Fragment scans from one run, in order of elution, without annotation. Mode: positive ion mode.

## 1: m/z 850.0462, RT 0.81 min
(230.9203 5)
(276.9070 4)
(320.9049 4)
(348.9705 7)
(383.9413 8)
(451.9917 4)
(461.9856 5)
(500.8056 4)
(563.9670 7)
(586.9382 4)
(627.9771 6)
(662.1826 5)
(676.0138 9)
(676.9720 6)
(694.7441 6)
(695.9852 8)
(726.6829 4)
(790.9810 6)
(808.0041 100)
(808.0948 8)
(809.0039 15)
(850.0454 39)

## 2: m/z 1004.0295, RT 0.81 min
(254.1139 13)
(362.8292 6)
(365.3083 12)
(610.6790 8)
(660.0126 9)
(780.4858 9)
(922.0175 8)
(937.6436 3)
(943.8958 12)
(943.9902 100)
(944.0911 6)
(944.4813 3)
(944.9839 65)
(949.8634 4)

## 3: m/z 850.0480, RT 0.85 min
(232.0786 6)
(315.9429 5)
(317.9473 5)
(319.9310 6)
(359.9485 6)
(360.9279 5)
(366.9538 5)
(375.9070 4)
(450.8983 5)
(451.9471 6)
(543.9541 5)
(544.9343 7)
(563.9414 5)
(655.9919 5)
(679.0142 4)
(808.0020 100)
(808.0886 5)
(808.9326 5)
(808.9856 19)
(809.9926 8)
(810.0714 5)
(850.0462 55)

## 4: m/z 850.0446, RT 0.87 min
(161.0387 8)
(227.9293 8)
(257.9293 5)
(259.9276 5)
(299.9293 6)
(319.9340 9)
(320.9221 6)
(327.9998 7)
(388.9902 5)
(477.9613 7)
(493.7827 5)
(523.9545 11)
(543.9678 8)
(563.9746 9)
(635.9708 7)
(655.9826 5)
(675.9835 6)
(676.9899 7)
(808.0056 100)
(808.9896 17)
(809.9978 11)
(850.0568 29)

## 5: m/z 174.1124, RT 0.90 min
(100.9308 49)
(114.0997 68)
(131.9295 46)
(133.9238 8)
(154.9666 51)
(155.1024 57)
(156.1020 70)
(174.1099 100)

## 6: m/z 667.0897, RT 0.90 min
(272.9305 3)
(287.9384 4)
(291.9452 5)
(349.9584 4)
(352.0179 4)
(393.9677 4)
(415.9758 5)
(428.6653 3)
(438.1311 5)
(457.9904 4)
(460.0114 2)
(506.7971 6)
(539.9707 3)
(540.0129 12)
(554.0813 2)
(558.0266 4)
(558.7914 3)
(622.0279 100)
(623.0347 13)
(628.1257 2)
(630.1636 3)

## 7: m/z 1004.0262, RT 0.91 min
(82.9433 9)
(386.8939 14)
(471.9635 11)
(530.6847 10)
(621.9127 6)
(769.4257 10)
(770.5186 5)
(812.5547 5)
(825.6102 8)
(834.1218 9)
(872.6779 7)
(944.0106 100)
(944.5593 5)
(944.9636 21)
(946.3989 4)
(957.9628 13)

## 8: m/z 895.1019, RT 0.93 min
(276.9675 8)
(331.2094 20)
(347.9888 19)
(381.7030 11)
(419.9649 14)
(518.0091 15)
(635.9777 12)
(655.9811 8)
(675.9925 9)
(807.9020 11)
(808.0012 100)
(808.9442 8)
(809.0212 10)
(810.0130 8)
(850.0363 20)
(850.9335 4)
(851.1021 9)

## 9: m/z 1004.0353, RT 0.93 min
(198.8806 7)
(455.1573 3)
(467.8803 9)
(470.8782 11)
(484.7560 7)
(563.9184 8)
(656.7772 16)
(675.8283 27)
(678.7761 16)
(754.4419 8)
(802.6069 13)
(843.4344 12)
(858.8536 7)
(859.0302 11)
(922.0457 12)
(943.8516 11)
(943.9886 100)
(944.0860 4)
(944.9985 39)
(966.7189 11)

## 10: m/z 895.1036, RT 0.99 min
(189.9524 15)
(212.9079 31)
(287.9908 25)
(304.8783 24)
(371.9919 16)
(387.9058 15)
(431.9474 14)
(451.9574 19)
(465.7009 16)
(472.8106 20)
(656.9777 17)
(675.9755 41)
(721.7094 27)
(749.7737 22)
(787.7827 16)
(789.9856 20)
(807.9335 16)
(807.9967 100)
(809.0007 30)
(809.0605 27)
(809.9968 22)
(850.0376 96)

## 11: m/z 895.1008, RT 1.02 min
(226.9180 16)
(325.9397 25)
(328.9677 16)
(352.9411 17)
(434.9544 11)
(526.8287 11)
(564.1226 17)
(565.8557 11)
(583.8595 15)
(649.4623 8)
(654.6688 11)
(655.9736 19)
(675.9948 8)
(676.0895 20)
(808.0013 100)
(808.1414 14)
(808.9937 13)
(809.9993 17)
(850.0383 77)
(850.9951 5)
(851.0645 12)
(852.8184 3)

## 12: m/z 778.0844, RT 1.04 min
(238.9542 17)
(258.9663 22)
(397.9590 8)
(414.7826 8)
(467.9615 6)
(561.9586 16)
(581.9741 12)
(592.0919 21)
(674.8376 13)
(675.9946 10)
(693.9856 100)
(701.7136 15)
(736.0473 25)

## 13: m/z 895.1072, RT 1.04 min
(451.9670 22)
(478.7210 11)
(481.8901 18)
(561.9756 16)
(594.0180 13)
(675.9845 18)
(676.0999 26)
(722.9572 11)
(808.0021 100)
(808.9783 20)
(809.0123 15)
(850.0441 80)
(851.0768 15)
(852.0272 7)
(852.0857 5)

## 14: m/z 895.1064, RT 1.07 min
(348.9700 13)
(388.6896 16)
(436.9580 11)
(464.0038 9)
(464.1826 9)
(471.9953 16)
(482.9868 9)
(543.9692 22)
(625.6268 7)
(648.8896 14)
(655.9760 9)
(663.7875 7)
(711.5400 13)
(790.9758 8)
(807.9248 10)
(807.9998 100)
(809.0003 16)
(809.0778 11)
(831.8141 11)
(832.5919 8)
(850.0471 37)
(853.0717 13)

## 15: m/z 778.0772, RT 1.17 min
(164.9608 15)
(225.0906 16)
(267.0172 13)
(327.9873 11)
(480.0017 4)
(521.1099 14)
(541.9832 16)
(561.8452 20)
(649.9499 15)
(693.9940 100)
(694.1647 10)
(694.9879 12)
(708.6455 20)
(726.6633 12)
(736.0336 47)
(737.0357 27)
(743.7593 12)
(778.0830 18)

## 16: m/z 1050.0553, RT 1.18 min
(129.0507 100)
(130.0867 18)
(563.6663 12)
(653.7768 5)
(745.7184 12)
(864.4616 10)
(944.0074 21)
(997.8041 7)
(1005.9727 7)
(1008.2326 8)
(1048.0055 10)

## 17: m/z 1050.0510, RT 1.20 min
(129.0520 100)
(130.0668 19)
(450.7490 12)
(562.0988 12)
(588.4528 13)
(678.0352 14)
(708.2203 14)
(810.9957 12)
(830.6925 13)
(846.3774 18)
(861.8198 10)
(892.5492 8)
(900.6712 10)
(943.9974 16)
(944.1442 12)

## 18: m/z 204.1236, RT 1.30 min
(148.0938 70)
(173.0993 77)
(174.1116 34)
(176.0573 54)
(186.1118 100)
(188.1241 36)

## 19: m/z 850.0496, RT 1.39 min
(227.9294 5)
(228.1199 5)
(236.9557 7)
(237.9615 6)
(238.0082 8)
(247.9362 4)
(299.9236 5)
(319.9333 11)
(335.0834 5)
(361.9463 6)
(434.0045 5)
(443.8696 5)
(543.9595 6)
(553.9921 5)
(655.9763 5)
(676.9863 6)
(696.9760 5)
(807.9990 100)
(808.1254 7)
(808.9932 14)
(810.0016 5)
(813.0494 5)

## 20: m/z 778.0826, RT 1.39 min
(225.9713 25)
(327.9849 24)
(389.9304 33)
(401.9713 24)
(429.9070 23)
(479.9266 15)
(560.9919 22)
(561.9888 5)
(609.9431 36)
(678.6678 12)
(694.0005 100)
(695.0059 18)
(695.9798 23)
(736.0325 48)
(736.0863 41)
(737.0566 17)
(778.0908 44)

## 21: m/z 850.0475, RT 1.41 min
(254.9725 4)
(297.9371 5)
(299.9294 9)
(328.2309 6)
(412.9157 5)
(523.9141 5)
(523.9549 7)
(543.9786 4)
(546.2764 4)
(561.9866 5)
(563.9633 6)
(584.9633 6)
(645.9576 5)
(655.9681 4)
(656.9860 4)
(675.9756 10)
(807.9359 8)
(807.9989 100)
(808.2780 5)
(809.0095 19)
(809.3401 6)
(850.0423 21)

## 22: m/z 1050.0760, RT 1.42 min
(129.0524 100)
(564.9204 10)
(621.9134 15)
(763.7473 15)
(827.6833 9)
(927.5888 24)
(943.9770 5)
(1005.9920 8)
(1028.9409 10)

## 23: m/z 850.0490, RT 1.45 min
(226.1087 6)
(227.9247 6)
(228.9009 7)
(298.9108 9)
(299.9276 13)
(319.9492 5)
(325.9923 6)
(329.9776 6)
(348.9818 10)
(452.9314 8)
(563.9653 10)
(564.0167 6)
(635.9600 6)
(652.9825 6)
(655.9691 11)
(656.9897 14)
(675.9899 8)
(765.9794 5)
(807.9997 100)
(808.1596 6)
(809.0098 10)
(850.0486 41)

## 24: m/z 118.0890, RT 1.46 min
(91.0753 2)
(118.0860 100)

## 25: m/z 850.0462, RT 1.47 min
(161.0366 5)
(227.9224 7)
(236.9537 5)
(246.9188 5)
(299.9351 6)
(319.9386 11)
(359.9469 5)
(401.9370 8)
(411.9346 6)
(421.9825 6)
(470.9389 5)
(543.9734 7)
(583.9927 7)
(594.1449 5)
(655.9728 13)
(675.9728 13)
(676.9787 5)
(787.9949 6)
(807.0211 5)
(807.9982 100)
(808.9986 17)
(850.0563 27)

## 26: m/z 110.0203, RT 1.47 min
(89.5050 21)
(96.0095 13)
(98.5146 100)

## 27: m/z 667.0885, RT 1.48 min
(210.9768 5)
(215.9760 5)
(250.9094 4)
(251.9359 4)
(270.9251 6)
(289.9405 4)
(309.9567 5)
(333.9436 7)
(338.9019 5)
(351.9515 5)
(393.9641 5)
(395.9613 6)
(414.9489 4)
(415.9762 9)
(455.9842 8)
(475.9962 4)
(537.1956 4)
(540.0056 22)
(611.6760 4)
(622.0319 100)
(623.0283 11)
(624.0393 5)

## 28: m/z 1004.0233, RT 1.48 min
(83.0607 11)
(397.8078 7)
(477.7688 12)
(559.0406 5)
(568.6555 7)
(920.8491 9)
(922.0314 3)
(923.1064 5)
(943.7522 6)
(943.9283 6)
(943.9981 100)
(945.0339 11)
(945.9969 7)
(960.2393 4)
(972.4529 6)

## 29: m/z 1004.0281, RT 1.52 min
(226.1111 12)
(307.2635 12)
(323.8913 11)
(537.0105 11)
(617.9310 9)
(632.0178 8)
(750.8031 8)
(767.9870 10)
(789.9593 15)
(799.4468 11)
(893.4844 9)
(943.9846 100)
(944.1619 6)
(944.9870 34)
(945.4147 3)
(957.9639 9)
(958.9892 8)
(972.6673 6)

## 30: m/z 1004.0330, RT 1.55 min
(84.9135 15)
(157.0833 11)
(204.0002 7)
(339.0174 15)
(563.9811 17)
(769.9944 12)
(888.6162 8)
(921.9927 18)
(943.9843 100)
(945.0033 47)

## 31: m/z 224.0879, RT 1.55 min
(77.0575 33)
(97.9691 44)
(141.9599 100)
(164.9273 18)
(183.9700 28)
(184.9709 31)
(186.2246 22)
(224.0895 42)

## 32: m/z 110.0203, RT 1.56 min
(87.0046 75)
(97.0298 7)
(98.9280 9)
(110.0228 100)

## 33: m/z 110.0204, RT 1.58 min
(86.9968 72)
(90.0069 55)
(98.0115 55)
(102.0347 100)
(110.0215 60)

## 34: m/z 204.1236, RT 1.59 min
(76.0745 5)
(128.9496 11)
(130.9711 9)
(146.0868 15)
(186.1126 12)
(186.9590 10)
(204.1226 100)

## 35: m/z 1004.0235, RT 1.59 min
(84.9118 13)
(388.7862 11)
(700.8709 7)
(745.7587 4)
(748.8748 11)
(760.8698 9)
(794.6862 5)
(808.6295 4)
(848.5966 5)
(859.6104 7)
(923.0127 3)
(943.9957 100)
(944.8170 7)
(945.0049 16)
(945.2830 4)
(946.0208 6)
(984.9968 11)
(989.9954 8)

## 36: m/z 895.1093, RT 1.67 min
(175.9852 16)
(226.1028 12)
(254.9801 10)
(276.9715 16)
(352.0131 18)
(411.9506 10)
(455.1790 9)
(483.9137 9)
(520.7823 12)
(543.9534 16)
(578.9920 10)
(583.9633 10)
(594.8847 9)
(615.9462 6)
(643.4301 14)
(644.0082 14)
(675.9730 15)
(676.9839 7)
(808.0013 100)
(809.0247 38)
(850.0466 58)
(851.0634 18)

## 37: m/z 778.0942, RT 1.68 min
(225.9314 30)
(226.1042 17)
(256.9823 14)
(330.8104 18)
(364.9934 11)
(389.8177 13)
(407.0419 7)
(407.0904 5)
(411.9185 15)
(432.8974 11)
(449.9506 15)
(532.8672 13)
(561.9834 15)
(581.9605 5)
(693.9866 100)
(694.9914 13)
(696.0150 23)
(736.0338 23)
(737.0435 15)
(778.0969 14)

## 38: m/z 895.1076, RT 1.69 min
(83.0195 17)
(460.8826 11)
(479.7112 15)
(480.0122 20)
(482.0575 21)
(675.9944 28)
(676.1106 14)
(676.9899 11)
(772.5760 12)
(778.7581 10)
(807.8725 25)
(808.0018 48)
(808.9774 14)
(809.0057 12)
(809.0784 9)
(850.0528 100)
(850.1203 5)
(851.0688 12)
(853.2396 8)

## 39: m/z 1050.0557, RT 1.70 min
(129.0517 100)
(429.8801 7)
(723.9172 10)
(727.7988 5)
(748.6889 11)
(789.9852 6)
(805.8878 5)
(895.8284 8)
(899.9318 12)
(943.9927 14)
(987.8853 10)
(1005.9437 6)
(1029.9086 8)
(1047.0244 10)

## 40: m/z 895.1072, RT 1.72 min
(245.9361 23)
(279.0708 19)
(289.9313 6)
(391.7345 13)
(397.8370 5)
(502.0144 15)
(563.9529 14)
(563.9839 21)
(675.9742 21)
(772.6736 19)
(807.9929 100)
(808.0490 17)
(809.0009 23)
(813.0123 15)
(835.5764 14)
(850.0347 52)
(850.1725 25)
(850.9994 14)
(851.0483 21)
(852.9073 6)
(873.6187 12)

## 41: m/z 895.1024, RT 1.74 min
(247.9376 16)
(368.9813 11)
(438.8713 11)
(515.7007 10)
(563.9583 20)
(627.5895 5)
(634.7565 14)
(660.9594 8)
(675.9432 10)
(677.8049 7)
(696.0080 9)
(704.9628 6)
(760.4714 6)
(798.4440 7)
(807.8573 17)
(808.0019 61)
(808.9945 22)
(809.8339 12)
(817.8008 8)
(830.3922 6)
(850.0436 100)

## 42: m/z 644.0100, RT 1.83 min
(369.0758 24)
(408.8557 20)
(550.6853 12)
(550.7452 19)
(641.2936 20)
(644.0114 100)

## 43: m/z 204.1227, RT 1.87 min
(93.0102 48)
(105.9290 26)
(143.9639 30)
(158.1287 45)
(184.9754 24)
(186.1086 26)
(204.1231 100)

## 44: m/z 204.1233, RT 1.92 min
(91.0424 20)
(114.0534 15)
(130.1193 26)
(132.1230 4)
(174.1130 25)
(185.0944 21)
(186.1199 30)
(186.9559 30)
(204.1218 100)

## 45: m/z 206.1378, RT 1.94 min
(103.0669 25)
(117.9874 21)
(129.0984 8)
(166.1191 21)
(175.1158 20)
(187.1095 15)
(188.1227 12)
(190.0623 14)
(200.8157 6)
(206.1414 100)

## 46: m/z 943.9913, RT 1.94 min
(182.0764 11)
(190.0231 21)
(271.9695 9)
(470.6740 7)
(589.9910 7)
(697.6396 17)
(703.7429 6)
(837.5930 14)
(888.7659 10)
(943.9893 100)

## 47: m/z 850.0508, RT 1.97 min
(167.9343 5)
(230.9110 6)
(236.9629 9)
(243.9446 5)
(297.0353 5)
(320.9239 6)
(324.9476 8)
(338.9548 5)
(472.9480 4)
(498.6689 6)
(509.8715 6)
(523.9530 9)
(563.9660 10)
(673.9515 4)
(677.9742 7)
(704.7689 5)
(712.6685 5)
(728.5356 6)
(808.0033 100)
(809.0064 37)
(810.0051 5)
(850.0466 40)

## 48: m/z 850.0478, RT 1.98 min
(229.9905 8)
(299.9307 14)
(359.9394 15)
(360.0148 6)
(370.9726 11)
(434.8146 7)
(449.9450 10)
(482.9708 6)
(543.9664 7)
(544.9645 8)
(563.9557 11)
(583.9811 12)
(584.9888 6)
(595.9548 6)
(635.9766 9)
(675.9763 24)
(694.0007 7)
(751.8193 7)
(807.9993 100)
(808.2053 6)
(809.0083 12)
(850.0478 38)

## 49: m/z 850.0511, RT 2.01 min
(166.0322 7)
(228.9122 10)
(232.9176 6)
(241.9635 8)
(243.0006 10)
(244.9231 8)
(246.9318 7)
(299.9077 9)
(320.9131 8)
(339.9348 9)
(359.9527 7)
(360.8736 8)
(544.9855 8)
(563.9658 6)
(583.0195 10)
(606.8243 6)
(675.9888 20)
(807.9976 100)
(809.0143 18)
(809.9714 6)
(809.9987 7)
(850.0539 11)

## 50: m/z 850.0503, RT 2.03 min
(198.0857 7)
(226.1090 8)
(277.8584 6)
(317.9489 10)
(328.9659 6)
(360.9263 8)
(411.9320 8)
(431.9501 7)
(452.8002 6)
(515.9691 7)
(543.9670 9)
(544.9653 6)
(545.9692 8)
(614.6862 7)
(655.9790 10)
(675.9818 6)
(676.9884 9)
(715.3480 6)
(808.0038 100)
(808.9463 6)
(808.9984 31)
(850.0438 94)

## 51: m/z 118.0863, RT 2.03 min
(118.0504 15)
(118.0867 100)

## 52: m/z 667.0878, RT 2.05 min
(191.9565 5)
(251.9121 4)
(289.9455 9)
(311.9504 6)
(330.9332 5)
(331.9503 3)
(351.9530 5)
(393.9559 3)
(413.9740 6)
(414.9687 4)
(415.9889 5)
(431.0023 4)
(455.9779 5)
(457.9817 8)
(477.9880 3)
(540.0172 6)
(558.0105 5)
(621.9782 3)
(622.0313 100)
(622.5209 3)
(623.0184 19)
(624.0272 14)

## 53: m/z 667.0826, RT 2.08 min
(268.9233 7)
(274.9264 6)
(280.0629 6)
(285.9625 6)
(289.9352 5)
(291.9417 4)
(311.9469 6)
(323.2391 6)
(380.8556 8)
(393.9797 11)
(407.2123 5)
(415.7470 5)
(475.9850 7)
(478.0878 6)
(498.0295 5)
(539.5771 5)
(540.0049 10)
(550.7723 6)
(560.0184 5)
(588.2087 5)
(622.0274 100)
(623.0257 12)

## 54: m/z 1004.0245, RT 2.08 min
(435.9174 11)
(540.7713 9)
(565.6496 10)
(629.7921 8)
(659.6451 6)
(717.4357 7)
(779.7847 13)
(797.7711 8)
(836.6956 7)
(944.0006 100)
(944.9978 16)

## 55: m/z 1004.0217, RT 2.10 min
(184.0988 16)
(328.1653 11)
(519.3165 3)
(524.8508 4)
(594.1378 9)
(657.7735 10)
(697.0494 7)
(762.6877 9)
(812.6799 8)
(943.9933 100)
(945.0203 20)
(945.9957 5)
(957.9961 8)
(986.0349 7)

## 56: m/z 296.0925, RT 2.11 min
(129.0519 15)
(228.1189 18)
(230.8452 10)
(236.0867 5)
(251.1895 17)
(253.2169 16)
(255.2625 11)
(278.0132 15)
(296.0883 100)

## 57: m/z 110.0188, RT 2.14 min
(87.0030 13)
(89.5049 15)
(97.6446 3)
(98.5109 100)
(100.2052 3)
(110.0211 27)

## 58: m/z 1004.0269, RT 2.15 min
(226.1158 15)
(228.1103 19)
(279.1620 15)
(353.9962 5)
(612.8681 9)
(661.6225 13)
(683.8993 10)
(752.3784 21)
(804.6304 5)
(928.4008 4)
(943.9900 100)
(944.1539 4)
(944.9979 22)
(945.0560 17)
(945.8071 3)
(945.9797 15)
(946.9773 3)
(947.1870 3)
(957.9840 10)
(964.2401 4)

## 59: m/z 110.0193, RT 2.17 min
(81.9398 29)
(97.9403 21)
(99.0120 34)
(110.0190 100)

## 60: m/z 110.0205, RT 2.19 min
(82.9995 34)
(96.0087 28)
(100.0302 10)
(110.0206 100)

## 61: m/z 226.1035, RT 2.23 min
(97.9682 30)
(145.9243 7)
(184.9258 33)
(185.9495 29)
(186.9814 27)
(202.9788 35)
(204.9509 32)
(226.1070 100)

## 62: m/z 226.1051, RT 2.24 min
(97.9687 23)
(117.9360 18)
(127.1540 22)
(143.9406 13)
(183.9450 20)
(186.9691 18)
(194.0626 14)
(204.9605 32)
(207.0509 15)
(209.1850 27)
(226.1047 100)

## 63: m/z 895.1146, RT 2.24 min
(298.9144 15)
(431.9662 10)
(457.9498 9)
(472.7563 4)
(563.9663 11)
(566.2756 4)
(567.0939 6)
(573.9825 12)
(635.9227 8)
(640.7329 18)
(656.0147 7)
(665.0446 8)
(729.7574 10)
(733.5463 3)
(771.3166 9)
(773.9252 8)
(807.9957 100)
(808.0803 2)
(834.3389 6)
(850.0459 28)
(851.0379 8)

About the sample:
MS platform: maXis
Preparation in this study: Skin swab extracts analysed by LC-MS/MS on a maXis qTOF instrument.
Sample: run type: pooled QC
Study: skin swabs
